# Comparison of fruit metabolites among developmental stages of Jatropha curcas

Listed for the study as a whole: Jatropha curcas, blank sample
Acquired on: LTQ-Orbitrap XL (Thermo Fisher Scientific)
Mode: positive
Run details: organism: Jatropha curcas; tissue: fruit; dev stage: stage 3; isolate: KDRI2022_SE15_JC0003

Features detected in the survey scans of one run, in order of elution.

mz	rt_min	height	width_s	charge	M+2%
404.140	5.88	7.0e4	7	-	-
380.095	5.88	4.5e4	6	-	-
429.936	5.88	3.3e4	15	-	-
105.110	5.91	3.2e5	5	-	-
323.978	5.91	1.6e5	6	-	-
187.000	5.91	8.6e4	15	-	-
608.089	5.91	7.5e4	6	-	-
812.421	5.91	7.2e4	5	-	-
428.062	5.91	6.4e4	6	-	-
464.997	5.91	5.5e4	5	-	-
436.043	5.91	5.3e4	8	-	-
309.058	5.91	4.7e4	8	-	-
331.959	5.91	4.6e4	10	-	-
489.193	5.91	4.4e4	7	-	-
309.129	5.91	3.7e4	10	-	-
221.077	5.91	3.2e4	8	-	-
295.024	5.94	2.9e5	10	-	-
252.108	5.94	2.9e5	8	-	-
300.129	5.94	1.5e5	8	-	-
395.059	5.94	1.4e5	6	-	-
512.023	5.94	1.3e5	6	-	-
490.140	5.94	1.3e5	8	-	-
405.010	5.94	1.2e5	11	-	-
253.092	5.94	1.1e5	10	-	-
247.058	5.94	1.1e5	12	-	-
455.080	5.94	8.4e4	6	-	-
504.041	5.94	6.7e4	5	-	-
120.067	5.94	6.5e4	12	-	-
560.182	5.94	6.2e4	8	-	-
206.102	5.94	5.8e4	8	-	-
483.069	5.94	5.1e4	6	-	-
269.247	5.94	4.3e4	28	-	-
132.066	5.96	2.6e5	8	-	-
475.088	5.96	2.2e5	8	1	-
374.129	5.96	1.6e5	6	-	-
385.019	5.96	1.5e5	8	-	-
223.081	5.96	1.4e5	19	-	-
225.016	5.96	1.1e5	10	-	-
462.182	5.96	1.0e5	8	-	-
294.003	5.96	1.0e5	6	-	-
446.187	5.96	1.0e5	8	-	-
284.134	5.96	9.7e4	10	-	-
459.111	5.96	8.1e4	6	-	-
339.092	5.96	5.9e4	10	-	-
477.165	5.96	4.9e4	8	-	-
577.528	5.96	3.7e4	19	-	-
541.615	5.96	3.6e4	15	-	-
470.139	5.96	3.4e4	10	-	-
441.101	5.99	2.1e5	9	-	-
491.180	5.99	8.5e4	14	-	-
105.068	5.99	4.9e4	7	-	-
221.113	5.99	3.1e4	9	-	-
131.034	5.99	3.0e4	10	-	-
275.053	6.02	1.8e5	10	-	-
293.063	6.02	1.4e5	9	-	-
541.198	6.02	5.9e4	10	-	-
149.058	6.02	5.8e4	9	-	-
105.104	6.02	4.7e4	10	-	-
576.099	6.02	4.1e4	11	-	-
721.262	6.02	3.3e4	7	-	-
901.324	6.02	3.0e4	7	-	-
667.230	6.05	3.5e5	20	1	-
685.240	6.05	3.3e5	9	1	-
104.109	6.05	1.9e5	9	-	-
193.071	6.05	1.4e5	30	-	-
179.055	6.05	1.2e5	11	-	-
343.133	6.05	4.4e4	7	-	-
343.113	6.05	3.1e4	9	-	-
144.066	6.08	2.2e5	16	-	-
183.086	6.08	1.7e5	16	-	-
163.062	6.08	1.5e5	7	-	-
240.108	6.08	1.2e5	11	-	-
133.050	6.08	1.1e5	11	-	-
355.124	6.08	4.6e4	23	-	-
738.151	6.08	4.0e4	11	-	-
546.278	6.08	3.3e4	38	-	-
109.029	6.11	2.6e5	20	-	-
181.071	6.11	2.6e5	18	-	-
115.039	6.11	1.6e5	11	-	-
176.103	6.11	1.4e5	9	-	-
165.076	6.11	4.4e4	20	-	-
175.060	6.11	4.3e4	20	-	-
378.161	6.11	3.8e4	26	-	-
157.050	6.11	3.8e4	18	-	-
546.598	6.11	3.4e4	14	-	-
244.094	6.11	3.1e4	14	-	-
385.171	6.14	2.4e5	20	1	-
166.053	6.14	1.1e5	11	-	-
434.187	6.14	1.0e5	9	-	-
164.092	6.14	1.0e5	9	-	-
455.116	6.14	7.4e4	9	-	-
103.039	6.14	6.0e4	11	-	-
219.170	6.14	3.5e4	11	-	-
363.069	6.17	2.9e5	9	-	-
366.140	6.17	2.9e5	11	1	-
289.085	6.17	1.2e5	16	-	-
199.060	6.17	1.0e5	11	-	-
506.180	6.17	1.0e5	18	-	-
325.078	6.17	9.8e4	11	-	-
326.124	6.17	7.7e4	14	-	-
